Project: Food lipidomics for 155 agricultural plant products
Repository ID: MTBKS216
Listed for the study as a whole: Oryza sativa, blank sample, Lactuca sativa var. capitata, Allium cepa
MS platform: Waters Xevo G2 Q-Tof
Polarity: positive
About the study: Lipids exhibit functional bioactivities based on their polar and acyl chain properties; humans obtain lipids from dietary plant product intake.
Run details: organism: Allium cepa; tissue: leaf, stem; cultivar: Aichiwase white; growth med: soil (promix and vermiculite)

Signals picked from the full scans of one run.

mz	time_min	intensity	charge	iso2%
960.957	12.15	5.7e2	-	-
338.341	12.15	3.5e2	-	-
575.509	12.15	3.3e2	-	-
169.134	12.15	2.8e2	-	-
149.935	12.16	7.3e2	-	-
893.551	12.17	5.0e2	-	-
695.465	12.17	2.8e2	-	-
871.592	12.17	3.0e2	-	-
714.504	12.18	5.0e2	-	-
188.951	12.18	3.7e2	-	-
171.148	12.18	4.2e2	-	-
190.959	12.18	5.8e2	-	-
129.100	12.18	4.1e2	-	-
961.927	12.20	7.8e2	-	-
171.152	12.20	3.8e2	-	-
575.492	12.20	8.0e2	-	-
338.339	12.20	3.7e2	-	-
697.472	12.20	3.6e2	-	-
188.958	12.21	8.9e2	-	-
871.580	12.21	7.6e2	-	-
872.567	12.22	4.3e2	-	-
961.949	12.22	4.0e2	1	-
714.513	12.22	4.5e2	-	-
427.380	12.22	3.4e2	-	-
690.518	12.23	4.9e2	1	-
413.253	12.23	3.6e2	-	-
111.093	12.23	3.5e2	-	-
167.035	12.23	3.6e2	-	-
970.933	12.24	3.7e2	-	-
780.556	12.24	3.1e2	-	-
392.301	12.24	4.5e2	-	-
279.160	12.24	3.6e2	-	-
750.816	12.24	3.2e2	-	-
688.487	12.25	4.1e2	-	-
690.507	12.25	5.6e2	-	-
893.559	12.25	4.5e2	-	-
169.131	12.26	3.8e2	-	-
893.530	12.26	3.0e2	-	-
871.566	12.26	6.2e2	-	-
171.137	12.26	3.2e2	-	-
872.575	12.26	6.8e2	1	-
338.343	12.26	3.7e2	-	-
872.595	12.27	4.0e2	-	-
167.031	12.27	3.5e2	-	-
758.560	12.27	3.9e2	-	-
688.505	12.27	3.8e2	-	-
894.543	12.28	4.8e2	1	-
690.491	12.28	3.9e2	-	-
125.098	12.29	4.1e2	-	-
535.428	12.30	3.7e2	-	-
782.565	12.30	3.5e2	-	-
714.490	12.31	3.4e2	-	-
129.105	12.32	5.1e2	-	-
872.587	12.32	7.0e2	-	-
111.094	12.32	3.0e2	-	-
688.499	12.32	6.8e2	-	-
715.498	12.33	2.9e2	-	-
893.540	12.33	7.4e2	-	-
695.461	12.33	6.1e2	-	-
427.373	12.33	3.3e2	-	-
690.503	12.34	6.5e2	-	-
118.087	12.34	3.9e2	-	-
536.437	12.34	4.6e2	-	-
149.931	12.35	1.2e3	-	-
872.574	12.35	5.6e2	-	-
338.347	12.35	2.8e2	-	-
391.280	12.35	1.4e3	-	-
716.532	12.35	3.6e2	-	-
188.960	12.35	8.4e2	-	-
892.537	12.35	3.0e2	-	-
871.572	12.36	9.4e2	-	-
893.548	12.36	5.2e2	1	-
714.514	12.36	4.9e2	-	-
392.282	12.37	3.2e2	-	-
129.101	12.37	6.1e2	-	-
392.290	12.37	5.9e2	-	-
199.167	12.37	3.2e2	-	-
780.557	12.37	2.8e2	-	-
190.959	12.38	7.2e2	-	-
279.164	12.38	3.7e2	-	-
111.090	12.38	3.9e2	-	-
241.200	12.39	4.9e2	-	-
688.490	12.39	4.0e2	-	-
575.504	12.40	4.1e2	-	-
130.048	12.40	2.9e2	-	-
758.571	12.41	4.2e2	-	-
279.159	12.41	2.9e2	-	-
279.102	12.41	2.8e2	-	-
129.103	12.42	5.0e2	-	-
783.560	12.42	2.9e2	-	-
690.510	12.42	6.0e2	-	-
111.098	12.43	2.8e2	-	-
782.570	12.43	3.4e2	-	-
392.280	12.44	4.2e2	-	-
427.377	12.44	3.7e2	-	-
149.024	12.44	9.5e2	-	-
167.035	12.44	4.0e2	-	-
758.569	12.45	3.3e2	-	-
392.287	12.45	4.0e2	-	-
893.539	12.45	3.4e2	-	-
